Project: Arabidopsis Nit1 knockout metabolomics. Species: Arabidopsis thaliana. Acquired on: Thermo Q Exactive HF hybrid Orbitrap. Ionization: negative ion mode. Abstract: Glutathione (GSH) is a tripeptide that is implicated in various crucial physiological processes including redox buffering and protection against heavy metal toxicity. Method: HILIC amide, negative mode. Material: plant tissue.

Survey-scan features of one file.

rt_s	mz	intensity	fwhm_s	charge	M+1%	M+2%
159	195.052	2.6e6	5	-	-	-
159	269.943	3.0e5	3	-	-	-
160	303.887	2.4e6	8	-	-	-
160	128.034	2.2e6	52	-	-	-
160	61.395	1.9e6	5	-	-	-
160	62.588	1.9e6	3	-	-	-
160	265.912	1.6e6	4	-	-	-
160	362.073	1.5e6	8	-	-	-
160	242.899	1.3e6	7	-	-	-
160	200.020	7.4e5	6	-	-	-
160	182.045	7.3e5	3	-	-	-
160	159.918	6.5e5	3	-	-	-
160	116.927	5.9e5	6	-	-	-
162	446.167	1.1e6	4	-	-	-
162	286.897	8.1e5	2	-	-	-
162	164.937	3.0e5	5	-	-	-
163	254.015	2.8e5	7	-	-	-
164	396.105	6.5e5	6	-	-	-
164	173.008	2.7e5	7	-	-	-
164	62.399	6.9e5	15	-	-	-
165	247.892	4.0e5	17	-	-	-
166	212.075	1.1e6	7	-	-	-
167	286.897	8.5e5	3	-	-	-
169	362.073	1.2e6	6	-	-	-
169	248.894	1.1e6	4	-	-	-
170	336.058	2.9e6	4	-	-	-
170	324.057	2.1e6	4	-	-	-
170	100.932	6.8e5	3	-	-	-
170	267.911	3.2e5	5	-	-	-
170	337.130	3.0e5	3	-	-	-
170	62.561	2.9e5	5	-	-	-
171	265.912	1.2e6	5	-	-	-
171	61.420	2.9e5	6	-	-	-
171	61.395	2.1e6	13	-	-	-
171	162.913	9.9e5	5	-	-	-
171	144.922	6.1e5	2	-	-	-
171	239.916	3.3e5	3	-	-	-
171	207.918	3.0e5	4	-	-	-
171	159.918	2.7e5	3	-	-	-
172	269.907	3.9e6	4	-	-	-
172	415.049	1.6e6	4	-	-	-
172	263.016	1.4e6	4	-	-	-
172	193.910	1.0e6	4	-	-	-
172	116.927	9.8e5	3	-	-	-
172	282.902	7.5e5	3	-	-	-
172	200.020	6.6e5	2	-	-	-
172	182.045	3.4e5	6	-	-	-
172	197.906	6.1e5	6	-	-	-
176	248.894	1.2e6	10	-	-	-
176	408.043	5.8e5	9	-	-	-
177	61.395	1.8e6	6	-	-	-
177	62.588	2.2e6	10	-	-	-
177	247.892	6.8e5	6	-	-	-
178	112.030	8.1e5	6	-	-	-
178	61.420	2.9e5	3	-	-	-
178	112.027	2.0e6	6	-	-	-
179	385.114	3.1e6	6	1	12	-
179	345.046	8.1e5	9	-	-	-
180	450.199	2.1e6	8	1	31	-
180	448.147	1.1e6	4	-	-	-
180	290.063	1.1e6	9	-	-	-
180	451.118	8.7e5	7	-	-	-
182	196.906	3.4e5	4	-	-	-
183	582.184	1.3e6	4	-	-	-
183	62.587	2.1e6	8	-	-	-
184	195.052	8.5e5	6	-	-	-
186	286.897	6.8e5	3	-	-	-
186	214.880	2.7e5	5	-	-	-
186	237.140	1.3e6	3	-	-	-
186	282.902	9.6e5	5	-	-	-
186	247.892	6.7e5	6	-	-	-
186	207.918	6.4e5	11	-	-	-
186	267.911	5.9e5	5	-	-	-
186	62.588	2.1e6	6	-	-	-
186	560.275	1.3e6	2	-	-	-
187	303.887	1.9e6	18	-	-	-
188	240.036	1.2e6	6	-	-	-
188	254.015	3.5e5	6	-	-	-
188	200.020	3.4e5	8	-	-	-
188	61.395	2.3e6	10	-	-	-
192	211.025	3.3e6	6	-	-	-
192	182.045	3.5e5	3	-	-	-
193	175.024	2.4e6	7	-	-	-
193	193.910	1.5e6	20	-	-	-
193	265.912	1.2e6	7	-	-	-
193	60.474	9.2e5	20	-	-	-
193	415.049	7.4e5	2	-	-	-
193	448.092	4.2e5	4	-	-	-
193	200.020	3.2e5	8	-	-	-
194	62.399	7.5e5	11	-	-	-
194	464.178	6.1e5	1	-	-	-
197	164.937	5.9e5	7	-	-	-
198	60.475	4.5e5	47	-	-	-
198	450.199	1.9e6	10	1	37	-
198	263.016	1.1e6	4	-	-	-
199	188.903	7.7e5	4	-	-	-
199	334.011	3.5e5	3	-	-	-
199	207.918	3.5e5	3	-	-	-
200	241.968	3.1e5	11	-	-	-
201	61.420	5.6e5	9	-	-	-
